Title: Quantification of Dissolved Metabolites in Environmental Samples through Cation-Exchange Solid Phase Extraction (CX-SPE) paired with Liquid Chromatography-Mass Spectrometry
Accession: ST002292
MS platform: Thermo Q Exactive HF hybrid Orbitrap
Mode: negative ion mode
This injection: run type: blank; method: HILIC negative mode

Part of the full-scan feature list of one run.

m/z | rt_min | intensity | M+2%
178.073 | 4.54 | 3.9e4 | -
131.043 | 4.54 | 3.8e4 | -
199.098 | 4.54 | 3.7e4 | -
93.017 | 4.56 | 3.7e4 | -
61.017 | 4.57 | 1.4e5 | -
139.975 | 4.57 | 3.7e4 | -
156.944 | 4.59 | 4.0e4 | -
214.018 | 4.61 | 4.1e4 | -
61.115 | 4.62 | 1.2e5 | -
173.957 | 4.62 | 1.1e5 | -
61.017 | 4.64 | 9.6e4 | -
257.940 | 4.65 | 3.8e4 | -
122.035 | 4.67 | 2.8e5 | -
137.046 | 4.67 | 5.8e4 | -
140.046 | 4.70 | 5.0e4 | -
215.068 | 4.70 | 4.3e4 | -
92.049 | 4.72 | 1.5e5 | -
93.019 | 4.72 | 6.0e4 | -
261.097 | 4.73 | 1.7e5 | -
313.932 | 4.73 | 1.6e5 | -
212.018 | 4.73 | 1.1e5 | -
175.062 | 4.75 | 2.6e5 | -
66.009 | 4.75 | 2.5e5 | -
146.071 | 4.75 | 2.2e5 | -
162.067 | 4.75 | 2.2e5 | -
123.067 | 4.75 | 1.7e5 | -
121.040 | 4.75 | 1.6e5 | -
134.071 | 4.75 | 1.6e5 | -
161.082 | 4.75 | 1.3e5 | -
135.055 | 4.75 | 1.2e5 | -
160.062 | 4.75 | 9.7e4 | -
94.040 | 4.75 | 7.2e4 | -
201.089 | 4.75 | 6.9e4 | -
176.082 | 4.75 | 6.2e4 | -
95.060 | 4.75 | 5.6e4 | -
95.984 | 4.75 | 4.1e4 | -
164.057 | 4.75 | 4.0e4 | -
61.005 | 4.75 | 3.8e4 | -
65.997 | 4.76 | 2.3e5 | -
97.040 | 4.76 | 1.4e5 | -
61.115 | 4.78 | 1.3e5 | -
126.904 | 4.78 | 9.0e4 | -
61.027 | 4.78 | 6.9e4 | -
211.277 | 4.78 | 6.8e4 | -
101.060 | 4.79 | 1.6e5 | -
172.121 | 4.79 | 5.4e4 | -
141.000 | 4.81 | 1.7e5 | -
98.024 | 4.81 | 1.6e5 | -
148.062 | 4.81 | 1.4e5 | -
251.032 | 4.81 | 1.3e5 | -
216.089 | 4.81 | 1.3e5 | -
104.024 | 4.81 | 1.3e5 | -
165.077 | 4.81 | 9.0e4 | -
212.132 | 4.81 | 9.0e4 | -
123.019 | 4.81 | 6.5e4 | -
94.004 | 4.81 | 5.1e4 | -
193.073 | 4.81 | 4.1e4 | -
122.035 | 4.83 | 2.7e5 | -
144.056 | 4.83 | 2.4e5 | -
93.008 | 4.83 | 2.4e5 | -
116.024 | 4.83 | 2.3e5 | -
198.078 | 4.83 | 2.2e5 | -
172.062 | 4.83 | 2.1e5 | -
107.024 | 4.83 | 2.1e5 | -
177.078 | 4.83 | 1.9e5 | -
61.978 | 4.83 | 1.8e5 | -
189.078 | 4.83 | 1.7e5 | -
149.046 | 4.83 | 1.7e5 | -
200.094 | 4.83 | 1.5e5 | -
174.078 | 4.83 | 1.5e5 | -
210.078 | 4.83 | 1.4e5 | -
173.046 | 4.83 | 1.4e5 | -
185.083 | 4.83 | 1.4e5 | -
146.035 | 4.83 | 1.3e5 | -
119.060 | 4.83 | 1.3e5 | -
201.078 | 4.83 | 1.3e5 | -
202.073 | 4.83 | 1.3e5 | -
160.051 | 4.83 | 1.3e5 | -
161.046 | 4.83 | 1.3e5 | -
183.067 | 4.83 | 1.2e5 | -
184.062 | 4.83 | 1.2e5 | -
190.073 | 4.83 | 1.2e5 | -
156.056 | 4.83 | 1.1e5 | -
133.040 | 4.83 | 1.0e5 | -
119.024 | 4.83 | 9.7e4 | -
204.089 | 4.83 | 9.7e4 | -
142.040 | 4.83 | 9.3e4 | -
189.089 | 4.83 | 7.9e4 | -
117.045 | 4.83 | 7.2e4 | -
241.085 | 4.83 | 7.1e4 | -
200.057 | 4.83 | 6.0e4 | -
203.093 | 4.83 | 5.5e4 | -
103.039 | 4.83 | 4.6e4 | -
89.013 | 4.84 | 2.0e5 | -
227.138 | 4.84 | 1.1e5 | -
115.029 | 4.84 | 9.0e4 | -
147.031 | 4.84 | 6.4e4 | -
178.054 | 4.84 | 6.1e4 | -
260.129 | 4.84 | 4.5e4 | -
101.980 | 4.84 | 4.4e4 | -
61.027 | 4.86 | 6.5e4 | -
159.886 | 4.86 | 4.3e4 | -
221.875 | 4.89 | 1.8e5 | -
223.872 | 4.89 | 1.5e5 | -
156.066 | 4.89 | 5.5e4 | -
62.023 | 4.90 | 7.9e4 | -
444.199 | 4.90 | 6.4e4 | -
212.877 | 4.90 | 5.6e4 | -
297.153 | 4.92 | 1.2e5 | -
334.071 | 4.92 | 8.8e4 | -
134.894 | 4.92 | 6.5e4 | -
288.058 | 4.93 | 7.7e4 | -
200.173 | 4.93 | 6.3e4 | -
61.961 | 4.95 | 2.1e5 | -
61.115 | 4.95 | 1.4e5 | -
62.012 | 4.95 | 1.3e5 | -
112.985 | 4.95 | 1.2e5 | -
62.033 | 4.95 | 1.0e5 | -
186.905 | 4.95 | 7.5e4 | -
394.126 | 4.95 | 6.5e4 | -
66.009 | 4.97 | 2.0e5 | -
61.861 | 4.97 | 1.8e5 | -
62.114 | 4.97 | 1.8e5 | -
69.008 | 4.97 | 1.6e5 | -
108.019 | 4.97 | 1.5e5 | -
227.134 | 4.97 | 1.2e5 | -
61.941 | 4.97 | 1.2e5 | -
161.913 | 4.97 | 1.2e5 | -
304.086 | 4.98 | 1.7e5 | -
162.078 | 4.98 | 1.6e5 | -
339.200 | 4.98 | 1.5e5 | -
216.089 | 4.98 | 1.1e5 | -
293.761 | 4.98 | 8.4e4 | -
134.046 | 4.98 | 8.2e4 | -
479.104 | 4.98 | 7.1e4 | -
183.037 | 5.00 | 2.0e5 | -
515.174 | 5.00 | 1.5e5 | -
293.753 | 5.00 | 6.4e4 | -
281.249 | 5.01 | 7.0e4 | -
358.055 | 5.03 | 8.1e4 | -
112.998 | 5.04 | 8.7e4 | -
339.928 | 5.04 | 7.9e4 | -
390.176 | 5.06 | 1.4e5 | -
215.997 | 5.06 | 1.2e5 | -
61.027 | 5.06 | 8.4e4 | -
186.078 | 5.07 | 2.4e5 | -
66.009 | 5.07 | 1.8e5 | -
123.067 | 5.07 | 1.7e5 | -
167.053 | 5.07 | 1.5e5 | -
190.001 | 5.07 | 1.3e5 | -
161.083 | 5.07 | 1.2e5 | -
104.024 | 5.07 | 9.6e4 | -
146.035 | 5.07 | 8.9e4 | -
148.062 | 5.07 | 7.4e4 | -
420.171 | 5.07 | 6.8e4 | -
164.082 | 5.07 | 6.7e4 | -
135.030 | 5.07 | 5.2e4 | -
61.006 | 5.07 | 3.8e4 | -
69.008 | 5.09 | 1.3e5 | -
94.040 | 5.09 | 6.1e4 | -
164.065 | 5.09 | 4.7e4 | -
125.899 | 5.09 | 4.4e4 | -
140.035 | 5.09 | 4.3e4 | -
94.996 | 5.09 | 3.8e4 | -
227.058 | 5.09 | 3.7e4 | -
129.060 | 5.09 | 3.6e4 | -
313.932 | 5.10 | 1.5e5 | -
63.999 | 5.10 | 7.3e4 | -
149.076 | 5.10 | 7.2e4 | -
91.039 | 5.10 | 4.2e4 | -
108.995 | 5.10 | 3.9e4 | -
122.071 | 5.12 | 4.2e4 | -
117.055 | 5.13 | 1.0e5 | -
61.999 | 5.13 | 9.4e4 | -
171.102 | 5.13 | 6.8e4 | -
172.121 | 5.15 | 1.0e5 | -
205.050 | 5.15 | 3.7e4 | -
386.183 | 5.18 | 3.7e4 | -
258.921 | 5.20 | 7.4e4 | -
115.026 | 5.20 | 4.0e4 | -
188.094 | 5.24 | 8.6e4 | -
155.036 | 5.24 | 5.5e4 | -
139.062 | 5.24 | 3.8e4 | -
93.045 | 5.24 | 3.6e4 | -
122.035 | 5.26 | 2.1e5 | -
135.067 | 5.26 | 1.8e5 | -
187.007 | 5.26 | 1.7e5 | -
123.067 | 5.26 | 1.2e5 | -
224.093 | 5.26 | 6.4e4 | -
146.046 | 5.26 | 4.8e4 | -
158.126 | 5.29 | 5.8e4 | -
119.946 | 5.31 | 4.4e4 | -
161.035 | 5.32 | 7.6e4 | -
227.124 | 5.32 | 5.4e4 | -
90.009 | 5.34 | 2.2e5 | -
61.017 | 5.34 | 7.4e4 | -
242.105 | 5.34 | 4.1e4 | -
199.007 | 5.34 | 3.6e4 | -
119.061 | 5.35 | 1.4e5 | -
183.067 | 5.35 | 1.1e5 | -
